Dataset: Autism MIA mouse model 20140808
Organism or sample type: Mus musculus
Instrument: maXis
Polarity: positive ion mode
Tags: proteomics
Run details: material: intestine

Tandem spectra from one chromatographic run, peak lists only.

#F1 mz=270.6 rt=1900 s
-----
270.7 = 58
270.6 = 70
268.2 = 51
267.9 = 53
262.2 = 71
255.4 = 82
253.8 = 50
247.9 = 54
240.1 = 84
238.0 = 55
233.2 = 82
232.7 = 57
213.1 = 49
205.7 = 50
199.0 = 72
197.1 = 47
194.9 = 55
193.0 = 47
193.0 = 51
184.1 = 47
172.9 = 49
169.1 = 64
160.1 = 61
158.0 = 49
149.6 = 62
147.1 = 63
142.5 = 71
141.5 = 51
140.5 = 71
136.9 = 100
135.5 = 50
135.1 = 63
118.9 = 74
118.9 = 51
104.1 = 89
63.2 = 63
-----

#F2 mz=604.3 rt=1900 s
-----
604.3 = 100
599.2 = 21
582.3 = 23
578.9 = 21
562.2 = 27
559.2 = 21
558.3 = 27
549.8 = 24
546.3 = 22
543.3 = 21
542.3 = 20
525.6 = 25
521.3 = 20
513.2 = 22
508.1 = 21
506.0 = 23
505.8 = 20
479.2 = 22
474.2 = 20
449.9 = 22
443.2 = 20
414.3 = 21
403.1 = 24
400.3 = 20
355.0 = 22
337.2 = 20
237.0 = 23
221.0 = 30
211.0 = 22
210.1 = 27
181.0 = 27
165.1 = 26
164.9 = 24
163.0 = 20
104.1 = 19
83.8 = 25
-----

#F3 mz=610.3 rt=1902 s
-----
610.3 = 38
609.9 = 34
608.4 = 33
563.2 = 40
562.2 = 35
547.2 = 35
543.3 = 95
542.3 = 100
527.9 = 32
523.2 = 45
520.4 = 38
520.3 = 32
510.0 = 40
483.3 = 37
444.6 = 49
438.2 = 35
431.5 = 42
425.4 = 34
425.3 = 76
423.3 = 36
397.9 = 32
368.9 = 33
345.2 = 39
309.2 = 34
288.7 = 46
270.6 = 35
261.1 = 34
233.2 = 38
220.5 = 51
208.1 = 38
203.0 = 46
199.1 = 41
184.1 = 34
167.1 = 37
147.0 = 36
140.1 = 48
-----

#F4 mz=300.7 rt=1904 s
-----
300.3 = 47
294.6 = 48
291.6 = 61
291.1 = 54
288.7 = 61
285.0 = 44
283.3 = 56
280.9 = 43
280.7 = 67
279.6 = 43
270.9 = 46
263.2 = 52
258.3 = 48
256.0 = 40
242.1 = 48
226.0 = 41
218.0 = 45
214.9 = 43
212.9 = 100
212.0 = 59
199.1 = 45
195.9 = 41
194.9 = 52
193.0 = 55
189.0 = 40
184.1 = 52
184.1 = 75
166.1 = 53
162.9 = 56
157.5 = 60
138.5 = 74
125.0 = 59
123.0 = 56
104.1 = 41
101.0 = 51
100.1 = 55
-----

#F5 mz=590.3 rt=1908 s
-----
590.6 = 40
590.3 = 100
586.5 = 41
583.8 = 65
574.6 = 60
566.3 = 51
564.3 = 51
562.3 = 45
561.3 = 46
559.9 = 51
555.5 = 46
544.3 = 56
543.7 = 56
535.7 = 56
531.2 = 50
525.1 = 50
524.0 = 45
520.3 = 55
499.0 = 39
498.2 = 51
494.8 = 39
480.2 = 45
479.2 = 44
452.8 = 43
447.3 = 41
446.7 = 55
425.3 = 48
386.3 = 46
345.1 = 44
329.9 = 45
316.3 = 45
255.1 = 49
225.2 = 45
221.0 = 58
183.2 = 54
131.1 = 43
-----

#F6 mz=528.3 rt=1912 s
-----
528.3 = 50
526.3 = 33
525.2 = 27
503.3 = 28
490.9 = 27
486.8 = 37
486.3 = 30
484.3 = 34
482.9 = 41
480.3 = 37
478.7 = 30
468.2 = 29
467.8 = 30
465.1 = 30
461.8 = 35
458.3 = 27
445.1 = 33
418.9 = 33
416.8 = 43
405.2 = 27
388.3 = 27
387.3 = 100
385.3 = 52
377.7 = 29
368.0 = 32
366.1 = 35
362.8 = 30
341.3 = 29
340.9 = 35
308.2 = 33
269.3 = 31
243.6 = 40
216.1 = 36
203.1 = 39
133.1 = 36
133.1 = 26
-----

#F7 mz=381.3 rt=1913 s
-----
381.3 = 9
381.3 = 100
376.5 = 6
374.5 = 13
366.2 = 8
359.9 = 12
354.9 = 7
337.3 = 10
334.9 = 8
329.2 = 6
323.3 = 7
323.2 = 10
311.3 = 6
309.9 = 15
308.9 = 12
302.9 = 12
301.9 = 12
300.6 = 12
299.9 = 12
298.1 = 8
297.2 = 8
295.2 = 10
292.6 = 12
291.7 = 13
273.4 = 13
260.9 = 17
259.0 = 7
257.6 = 10
239.1 = 12
224.0 = 10
211.0 = 9
174.1 = 11
171.1 = 7
170.0 = 7
158.5 = 10
127.1 = 13
-----

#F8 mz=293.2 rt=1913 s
-----
293.2 = 100
291.6 = 37
283.1 = 9
282.6 = 21
280.9 = 12
277.9 = 10
272.4 = 12
269.7 = 13
268.9 = 10
267.9 = 9
264.5 = 11
263.1 = 9
255.1 = 11
254.6 = 10
253.1 = 12
247.2 = 9
243.8 = 13
242.6 = 12
228.1 = 11
222.0 = 9
219.2 = 12
218.3 = 10
199.0 = 11
198.6 = 10
193.0 = 10
192.7 = 11
184.1 = 15
183.1 = 9
181.0 = 10
166.5 = 23
162.9 = 9
157.5 = 25
138.5 = 11
125.0 = 9
120.5 = 10
104.1 = 9
-----

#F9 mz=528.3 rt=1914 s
-----
528.3 = 20
528.3 = 19
526.4 = 20
526.3 = 20
520.3 = 22
509.3 = 18
506.8 = 21
506.2 = 18
505.2 = 19
488.9 = 24
485.0 = 18
482.2 = 23
481.8 = 20
464.6 = 17
427.3 = 24
419.0 = 22
399.7 = 17
389.3 = 23
388.4 = 17
388.3 = 50
387.3 = 100
385.3 = 27
382.3 = 19
354.1 = 23
343.2 = 19
341.3 = 21
340.6 = 31
321.5 = 20
248.1 = 23
241.5 = 25
211.5 = 23
197.9 = 23
173.1 = 22
119.1 = 22
95.1 = 22
54.7 = 20
-----

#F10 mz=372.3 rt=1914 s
-----
372.3 = 100
370.8 = 30
355.7 = 42
352.1 = 29
352.0 = 29
351.1 = 32
348.9 = 37
339.4 = 30
337.2 = 34
330.6 = 27
329.9 = 32
328.9 = 49
318.0 = 32
301.7 = 40
297.1 = 36
287.9 = 43
283.1 = 28
279.6 = 30
277.8 = 35
276.9 = 28
276.1 = 36
274.9 = 32
271.3 = 33
268.3 = 35
260.0 = 38
243.1 = 31
241.1 = 31
240.1 = 32
240.0 = 33
236.0 = 35
207.5 = 37
170.5 = 36
166.5 = 42
140.3 = 31
134.9 = 41
46.1 = 37
-----

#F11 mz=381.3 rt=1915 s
-----
381.3 = 16
381.3 = 100
381.1 = 14
372.3 = 17
369.6 = 18
358.6 = 21
351.9 = 16
349.9 = 18
347.1 = 19
346.2 = 18
344.4 = 20
343.8 = 15
338.4 = 15
337.6 = 17
332.9 = 14
331.2 = 14
330.9 = 20
325.2 = 14
319.2 = 21
309.7 = 14
300.6 = 24
298.9 = 17
298.1 = 15
297.2 = 19
292.2 = 20
291.6 = 17
288.2 = 15
279.6 = 18
228.1 = 16
174.1 = 15
172.1 = 15
166.1 = 16
148.0 = 15
144.0 = 18
122.7 = 15
109.1 = 14
-----

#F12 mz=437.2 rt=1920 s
-----
437.3 = 37
437.2 = 100
435.4 = 43
435.2 = 43
433.7 = 38
430.4 = 45
429.4 = 31
425.8 = 50
420.3 = 32
413.8 = 50
411.9 = 31
402.7 = 29
399.9 = 30
398.9 = 32
388.4 = 38
378.8 = 48
372.1 = 26
371.9 = 30
370.8 = 38
368.9 = 33
368.1 = 36
365.3 = 26
357.2 = 28
343.2 = 37
322.2 = 38
320.9 = 38
314.2 = 29
309.7 = 46
304.7 = 31
293.3 = 27
292.1 = 47
242.1 = 43
224.0 = 48
196.0 = 37
177.1 = 35
98.2 = 28
-----

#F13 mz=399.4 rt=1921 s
-----
399.4 = 32
397.3 = 18
397.2 = 17
390.3 = 16
384.3 = 20
380.5 = 22
376.1 = 20
371.1 = 19
368.0 = 19
366.9 = 25
348.0 = 34
347.9 = 27
333.2 = 19
330.4 = 21
301.9 = 25
297.3 = 20
296.3 = 100
286.9 = 18
285.9 = 17
283.3 = 34
269.9 = 33
268.2 = 20
266.9 = 20
261.7 = 19
261.2 = 22
257.1 = 20
237.2 = 16
236.9 = 21
215.2 = 19
195.1 = 27
147.1 = 28
133.1 = 39
108.4 = 23
66.4 = 29
64.7 = 26
54.9 = 24
-----

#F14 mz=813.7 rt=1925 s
-----
814.0 = 27
813.7 = 33
813.5 = 17
813.4 = 13
811.7 = 14
810.7 = 26
809.6 = 16
779.6 = 24
769.0 = 12
764.2 = 25
759.7 = 22
750.5 = 19
712.4 = 18
710.7 = 14
700.7 = 33
658.7 = 14
647.3 = 34
632.6 = 16
627.6 = 17
626.5 = 20
616.8 = 27
612.3 = 15
602.6 = 34
602.3 = 30
536.8 = 20
297.2 = 38
264.3 = 17
255.1 = 19
193.7 = 31
184.1 = 100
160.3 = 29
149.1 = 25
147.1 = 33
147.0 = 31
115.1 = 16
67.1 = 11
-----

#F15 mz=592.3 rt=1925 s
-----
592.3 = 100
575.0 = 27
574.8 = 21
571.7 = 41
570.8 = 30
559.9 = 32
553.2 = 23
551.4 = 31
550.3 = 29
546.3 = 29
542.0 = 28
536.2 = 21
530.7 = 26
521.5 = 32
518.2 = 22
491.0 = 21
461.5 = 25
437.8 = 39
424.1 = 20
411.3 = 28
402.1 = 30
392.9 = 26
387.3 = 23
376.2 = 29
363.1 = 28
351.1 = 21
337.2 = 28
312.9 = 26
284.0 = 37
280.9 = 28
241.2 = 27
221.1 = 32
141.1 = 41
135.9 = 23
111.0 = 23
109.1 = 25
-----

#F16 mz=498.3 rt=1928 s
-----
498.5 = 41
496.4 = 31
484.3 = 35
478.8 = 45
457.2 = 31
453.6 = 31
453.3 = 31
447.9 = 33
445.0 = 44
443.7 = 41
443.1 = 29
438.3 = 44
437.8 = 31
433.2 = 44
431.9 = 47
415.3 = 38
397.8 = 43
387.2 = 43
373.3 = 36
370.8 = 33
362.9 = 30
352.9 = 57
347.1 = 42
324.6 = 49
313.3 = 45
311.3 = 35
311.2 = 31
304.7 = 43
301.1 = 34
281.0 = 34
262.9 = 34
254.8 = 43
217.2 = 34
203.2 = 40
184.1 = 100
183.1 = 28
-----

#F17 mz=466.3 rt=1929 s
-----
466.3 = 51
466.3 = 73
434.8 = 25
428.1 = 39
418.3 = 30
418.2 = 26
415.6 = 41
414.8 = 34
413.0 = 34
404.3 = 28
403.2 = 30
388.5 = 29
374.9 = 34
374.9 = 25
365.8 = 25
339.2 = 32
329.1 = 33
326.3 = 24
325.3 = 100
303.6 = 25
300.9 = 29
299.9 = 26
299.9 = 25
294.3 = 25
292.9 = 25
291.6 = 27
285.2 = 29
260.9 = 26
224.1 = 28
216.1 = 27
210.2 = 32
198.0 = 30
155.0 = 26
135.1 = 27
104.1 = 26
95.1 = 32
-----

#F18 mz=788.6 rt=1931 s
-----
788.6 = 60
788.4 = 28
786.4 = 25
786.2 = 37
748.2 = 27
732.8 = 26
726.4 = 42
723.8 = 25
714.7 = 22
711.4 = 26
710.2 = 23
702.2 = 24
688.7 = 32
685.7 = 30
678.0 = 25
673.2 = 28
672.4 = 30
650.7 = 34
649.5 = 26
627.2 = 28
607.4 = 34
603.3 = 26
536.6 = 31
479.3 = 26
470.8 = 24
461.7 = 31
437.2 = 29
382.1 = 23
351.3 = 25
340.2 = 25
314.3 = 24
305.1 = 24
225.2 = 42
185.1 = 33
184.1 = 39
184.1 = 100
-----

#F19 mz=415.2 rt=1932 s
-----
415.2 = 29
415.0 = 25
413.1 = 26
397.3 = 38
392.2 = 26
386.9 = 32
377.5 = 23
371.2 = 24
353.4 = 21
339.2 = 23
339.1 = 25
336.7 = 23
329.9 = 21
326.6 = 27
321.2 = 34
316.2 = 28
314.2 = 21
298.9 = 22
267.2 = 24
257.2 = 21
254.9 = 21
242.0 = 25
231.9 = 22
229.0 = 24
227.2 = 23
184.1 = 46
182.1 = 27
166.9 = 21
163.0 = 40
162.9 = 23
158.5 = 24
142.1 = 21
120.1 = 22
119.1 = 100
77.5 = 25
66.6 = 24
-----

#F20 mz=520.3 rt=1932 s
-----
520.3 = 79
520.2 = 35
512.7 = 34
508.0 = 31
507.5 = 71
503.3 = 27
500.8 = 34
498.5 = 100
479.8 = 37
477.2 = 31
474.6 = 41
471.0 = 35
468.1 = 38
456.0 = 31
454.8 = 29
453.1 = 36
450.3 = 41
449.8 = 38
442.5 = 34
441.1 = 27
437.5 = 37
432.7 = 38
399.8 = 31
353.1 = 29
339.3 = 38
325.3 = 30
315.6 = 45
270.2 = 30
265.3 = 26
258.1 = 26
227.1 = 41
197.1 = 32
185.1 = 25
184.1 = 63
177.2 = 27
124.1 = 32
-----

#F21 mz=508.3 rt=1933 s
-----
508.5 = 21
508.3 = 100
508.2 = 12
506.2 = 14
505.2 = 14
492.3 = 13
475.8 = 13
473.9 = 14
468.3 = 16
460.8 = 18
452.6 = 14
451.2 = 10
446.9 = 13
446.6 = 38
446.2 = 11
443.0 = 11
437.2 = 14
432.9 = 19
424.2 = 22
416.2 = 11
410.8 = 13
392.9 = 14
392.8 = 26
387.2 = 9
380.1 = 17
378.8 = 19
327.3 = 16
292.3 = 14
288.9 = 21
232.5 = 20
217.2 = 20
184.1 = 31
162.0 = 19
141.1 = 14
121.1 = 24
119.1 = 16
-----

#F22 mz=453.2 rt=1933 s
-----
453.2 = 100
452.8 = 34
437.3 = 27
436.3 = 18
424.3 = 24
419.2 = 34
414.9 = 30
413.6 = 30
412.2 = 34
411.8 = 32
408.9 = 35
408.3 = 35
399.2 = 22
387.8 = 23
386.3 = 35
384.6 = 32
369.1 = 22
368.9 = 30
367.2 = 40
364.3 = 28
351.1 = 36
327.5 = 26
315.3 = 24
313.3 = 40
313.3 = 66
300.1 = 32
297.9 = 38
284.9 = 34
283.1 = 35
233.1 = 23
228.8 = 30
204.2 = 34
204.1 = 28
194.0 = 32
191.2 = 35
146.4 = 34
-----

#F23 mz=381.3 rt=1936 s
-----
381.5 = 37
381.3 = 41
379.7 = 34
379.2 = 58
378.2 = 41
368.1 = 41
362.4 = 23
358.6 = 100
358.6 = 38
358.2 = 50
349.6 = 47
339.7 = 35
335.6 = 89
334.2 = 50
331.6 = 13
331.2 = 30
330.0 = 41
326.6 = 14
312.9 = 50
311.2 = 34
310.2 = 36
308.1 = 40
308.0 = 38
299.1 = 34
252.6 = 8
232.1 = 38
220.9 = 37
218.9 = 42
205.1 = 21
200.6 = 9
199.5 = 48
193.1 = 41
185.1 = 33
136.9 = 36
127.0 = 18
77.6 = 28
-----

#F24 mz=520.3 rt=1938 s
-----
520.4 = 39
520.3 = 100
509.9 = 40
508.5 = 37
507.5 = 41
503.2 = 55
502.3 = 51
499.0 = 39
498.5 = 52
485.8 = 39
481.7 = 35
478.2 = 39
473.1 = 39
463.8 = 40
454.3 = 49
441.1 = 43
428.5 = 42
426.8 = 39
424.5 = 54
420.2 = 40
402.2 = 42
377.2 = 41
368.9 = 39
361.3 = 55
352.3 = 36
343.6 = 59
315.2 = 38
282.3 = 37
226.0 = 41
212.9 = 36
188.0 = 45
163.0 = 36
125.0 = 44
120.1 = 42
113.1 = 36
75.7 = 38
-----

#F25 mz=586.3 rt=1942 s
-----
586.3 = 18
584.2 = 17
583.2 = 15
554.9 = 17
543.2 = 18
533.3 = 16
486.0 = 23
455.4 = 16
449.2 = 17
436.3 = 18
435.9 = 18
408.1 = 16
398.8 = 22
314.3 = 18
313.3 = 19
301.2 = 19
301.2 = 20
300.1 = 26
299.2 = 17
299.1 = 100
289.2 = 25
277.9 = 16
260.2 = 17
255.2 = 25
219.6 = 24
197.0 = 15
171.2 = 17
168.1 = 18
159.1 = 16
158.1 = 16
141.1 = 18
122.1 = 20
119.1 = 17
106.7 = 20
96.6 = 17
83.4 = 15
-----

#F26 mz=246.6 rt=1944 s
-----
239.1 = 22
236.1 = 24
233.2 = 25
230.9 = 22
230.1 = 26
224.1 = 25
223.7 = 26
222.7 = 22
221.2 = 20
216.0 = 20
215.3 = 25
215.2 = 27
214.6 = 30
214.6 = 22
214.2 = 21
212.6 = 21
212.1 = 100
212.1 = 22
204.1 = 22
203.6 = 24
203.1 = 58
200.6 = 20
195.4 = 26
189.1 = 20
185.1 = 29
175.1 = 21
169.1 = 28
162.0 = 27
160.0 = 19
159.0 = 20
147.0 = 24
146.0 = 22
139.6 = 25
136.9 = 20
114.0 = 21
101.0 = 19
-----

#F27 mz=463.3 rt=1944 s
-----
460.4 = 74
446.5 = 71
428.6 = 71
425.8 = 61
423.3 = 74
421.7 = 74
420.1 = 64
419.3 = 54
418.2 = 67
413.8 = 95
413.3 = 54
392.8 = 72
391.1 = 98
390.5 = 66
387.8 = 71
377.9 = 92
375.8 = 64
367.2 = 66
360.1 = 54
337.0 = 64
325.3 = 100
285.0 = 52
269.1 = 95
266.5 = 87
264.5 = 69
261.1 = 71
260.0 = 52
253.1 = 95
243.1 = 57
237.1 = 62
229.0 = 61
219.1 = 87
210.0 = 64
191.2 = 62
173.0 = 52
123.1 = 100
-----

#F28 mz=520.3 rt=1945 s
-----
520.3 = 100
518.3 = 52
509.5 = 15
502.8 = 15
498.5 = 26
498.5 = 22
493.3 = 17
492.2 = 16
491.0 = 25
489.5 = 17
481.6 = 16
480.5 = 20
477.3 = 18
473.2 = 19
471.9 = 23
460.3 = 18
451.5 = 15
449.8 = 15
443.0 = 21
438.2 = 17
419.8 = 24
325.0 = 18
307.3 = 15
295.2 = 17
266.3 = 21
185.1 = 15
184.1 = 18
184.1 = 57
168.1 = 16
161.1 = 15
147.0 = 18
147.0 = 37
125.0 = 15
111.1 = 15
91.4 = 18
73.0 = 17
-----

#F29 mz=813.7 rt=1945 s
-----
813.8 = 21
813.7 = 38
813.4 = 36
811.7 = 28
810.6 = 27
775.4 = 24
765.2 = 28
759.1 = 35
735.7 = 25
735.7 = 26
733.1 = 36
727.7 = 21
712.8 = 21
677.5 = 26
671.5 = 25
647.6 = 24
638.2 = 21
630.6 = 21
623.4 = 24
622.8 = 23
536.2 = 30
530.4 = 26
525.2 = 22
518.3 = 23
499.2 = 21
492.2 = 38
461.2 = 36
437.2 = 23
342.7 = 25
315.8 = 21
265.4 = 20
243.5 = 25
186.1 = 33
184.1 = 100
147.0 = 23
109.7 = 22
-----

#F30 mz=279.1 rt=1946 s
-----
279.1 = 86
277.2 = 38
276.9 = 32
270.6 = 45
267.7 = 100
263.2 = 29
262.4 = 48
257.1 = 38
256.6 = 47
255.0 = 41
252.3 = 34
246.0 = 34
245.2 = 42
244.1 = 35
239.9 = 42
224.9 = 39
219.1 = 32
213.9 = 25
210.9 = 52
209.9 = 31
199.9 = 36
189.0 = 31
184.1 = 52
175.0 = 38
172.0 = 29
169.2 = 40
157.5 = 46
140.9 = 36
131.5 = 50
130.1 = 32
116.9 = 37
116.0 = 41
113.2 = 50
107.1 = 34
64.8 = 40
62.2 = 26
-----

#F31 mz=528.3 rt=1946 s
-----
528.4 = 68
528.3 = 100
528.3 = 35
526.3 = 78
526.2 = 46
525.3 = 32
522.2 = 44
519.0 = 37
512.3 = 32
510.3 = 44
509.3 = 39
500.2 = 36
498.5 = 36
486.1 = 44
484.1 = 37
483.2 = 36
478.7 = 35
471.2 = 61
463.3 = 39
422.5 = 54
416.6 = 44
412.8 = 40
410.9 = 38
399.2 = 36
387.3 = 56
385.3 = 37
375.3 = 38
360.9 = 49
353.3 = 35
347.8 = 48
339.2 = 34
313.3 = 39
244.1 = 38
205.2 = 35
163.0 = 35
138.8 = 50
-----

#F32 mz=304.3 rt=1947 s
-----
304.7 = 40
304.3 = 33
304.3 = 100
302.2 = 36
290.7 = 49
281.9 = 40
279.5 = 45
279.2 = 32
278.6 = 45
272.6 = 38
272.1 = 53
271.1 = 52
269.6 = 36
267.7 = 36
266.2 = 40
263.9 = 39
259.2 = 49
255.6 = 55
250.2 = 36
246.9 = 31
245.9 = 75
245.1 = 31
240.1 = 39
228.1 = 32
220.0 = 42
212.6 = 30
212.2 = 33
197.0 = 42
193.0 = 35
185.9 = 53
184.1 = 32
181.9 = 31
166.5 = 49
164.0 = 38
105.0 = 30
64.3 = 34
-----

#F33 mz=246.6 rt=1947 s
-----
245.1 = 36
245.0 = 31
239.1 = 28
235.6 = 37
227.6 = 29
227.1 = 36
227.1 = 34
226.1 = 32
223.1 = 35
221.7 = 45
221.1 = 51
217.9 = 30
212.6 = 28
212.2 = 28
212.2 = 31
212.1 = 75
209.6 = 31
207.1 = 29
203.9 = 33
203.2 = 33
203.1 = 35
202.4 = 33
194.1 = 89
185.6 = 29
185.1 = 39
178.1 = 33
169.0 = 36
166.1 = 39
165.1 = 34
155.0 = 30
145.5 = 35
144.0 = 31
136.9 = 100
131.0 = 27
117.0 = 28
113.7 = 38
-----

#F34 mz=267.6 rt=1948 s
-----
267.6 = 100
251.0 = 33
244.1 = 35
236.1 = 32
232.7 = 34
231.4 = 37
229.0 = 38
223.7 = 36
221.2 = 42
213.0 = 36
212.6 = 35
203.1 = 32
188.1 = 42
185.6 = 35
184.1 = 71
180.6 = 44
178.1 = 32
169.1 = 34
165.1 = 36
162.1 = 39
157.5 = 41
154.9 = 39
151.1 = 42
141.0 = 34
140.9 = 32
140.5 = 39
139.0 = 32
138.5 = 77
138.4 = 39
129.5 = 43
120.5 = 45
111.5 = 39
104.1 = 36
76.6 = 33
51.0 = 35
49.8 = 40
-----

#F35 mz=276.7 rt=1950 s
-----
276.7 = 91
268.2 = 57
267.7 = 100
265.6 = 57
263.5 = 58
258.7 = 43
257.8 = 62
255.8 = 49
240.1 = 44
240.1 = 53
232.9 = 50
230.0 = 47
225.9 = 50
213.9 = 43
211.0 = 47
206.9 = 57
203.9 = 43
203.6 = 54
202.1 = 57
198.9 = 54
190.9 = 43
184.1 = 43
167.0 = 57
158.9 = 46
158.9 = 44
158.5 = 57
157.5 = 56
147.5 = 56
142.0 = 43
138.5 = 47
129.5 = 67
122.9 = 58
113.0 = 43
103.4 = 46
88.5 = 54
45.9 = 46
-----

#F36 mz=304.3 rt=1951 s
-----
304.7 = 100
304.4 = 21
304.3 = 77
296.2 = 36
294.2 = 20
291.4 = 28
281.9 = 21
281.1 = 22
280.2 = 25
279.7 = 23
279.2 = 22
272.0 = 30
271.1 = 36
267.7 = 41
259.1 = 30
253.7 = 29
252.6 = 22
247.7 = 33
235.1 = 20
233.7 = 27
230.1 = 23
229.0 = 24
212.2 = 39
200.9 = 28
200.0 = 26
199.0 = 26
184.0 = 20
164.1 = 30
152.6 = 30
150.0 = 28
142.5 = 31
136.9 = 26
123.3 = 34
123.1 = 22
108.0 = 22
103.0 = 28
-----

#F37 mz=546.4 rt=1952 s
-----
546.4 = 73
546.3 = 15
538.3 = 17
536.4 = 18
536.3 = 21
528.3 = 16
527.0 = 21
526.8 = 15
526.3 = 21
526.0 = 18
517.3 = 18
516.3 = 20
494.8 = 15
494.3 = 15
480.8 = 18
442.8 = 22
438.2 = 16
418.9 = 15
406.9 = 26
372.4 = 21
361.3 = 15
344.6 = 19
331.1 = 20
302.3 = 20
288.9 = 15
210.4 = 15
184.1 = 100
167.1 = 17
162.9 = 25
161.5 = 19
125.0 = 21
108.6 = 18
97.3 = 18
93.0 = 15
90.4 = 15
60.3 = 18
-----

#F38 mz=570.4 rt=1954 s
-----
570.7 = 26
570.4 = 67
568.3 = 52
567.3 = 30
552.6 = 32
547.3 = 29
545.8 = 23
539.0 = 23
523.0 = 23
485.6 = 26
476.8 = 24
475.3 = 26
470.8 = 24
457.2 = 23
443.5 = 27
442.2 = 25
363.3 = 58
350.9 = 33
340.7 = 29
339.4 = 30
288.2 = 24
241.0 = 27
222.8 = 29
186.1 = 26
184.1 = 100
171.1 = 25
161.1 = 35
160.5 = 25
159.1 = 26
149.1 = 23
147.1 = 36
133.1 = 31
133.1 = 32
125.0 = 46
105.1 = 24
104.1 = 27
-----

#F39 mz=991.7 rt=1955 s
-----
991.7 = 16
989.6 = 13
952.2 = 16
948.1 = 14
947.2 = 11
939.6 = 16
933.1 = 12
915.3 = 16
909.9 = 22
813.6 = 13
756.1 = 12
683.5 = 21
680.4 = 14
642.8 = 14
624.2 = 19
552.3 = 13
534.4 = 14
534.3 = 10
525.8 = 13
519.3 = 16
518.3 = 27
507.8 = 17
497.3 = 25
496.3 = 63
476.3 = 13
459.2 = 15
439.2 = 15
382.5 = 18
366.9 = 15
336.2 = 25
184.1 = 100
147.0 = 24
105.1 = 17
102.5 = 24
92.6 = 22
55.3 = 10
-----

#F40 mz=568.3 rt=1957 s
-----
568.4 = 53
568.3 = 98
566.3 = 61
566.3 = 100
566.0 = 48
565.8 = 52
547.8 = 57
545.7 = 46
542.3 = 87
525.3 = 51
519.0 = 48
518.3 = 49
509.3 = 45
506.3 = 51
485.0 = 57
459.2 = 47
453.5 = 60
437.6 = 81
428.3 = 47
408.3 = 53
364.3 = 48
363.3 = 61
336.1 = 63
313.3 = 55
277.0 = 64
276.8 = 71
258.1 = 48
216.1 = 76
211.0 = 51
151.1 = 52
151.0 = 59
147.0 = 58
146.0 = 46
139.0 = 75
120.9 = 59
104.1 = 43
-----
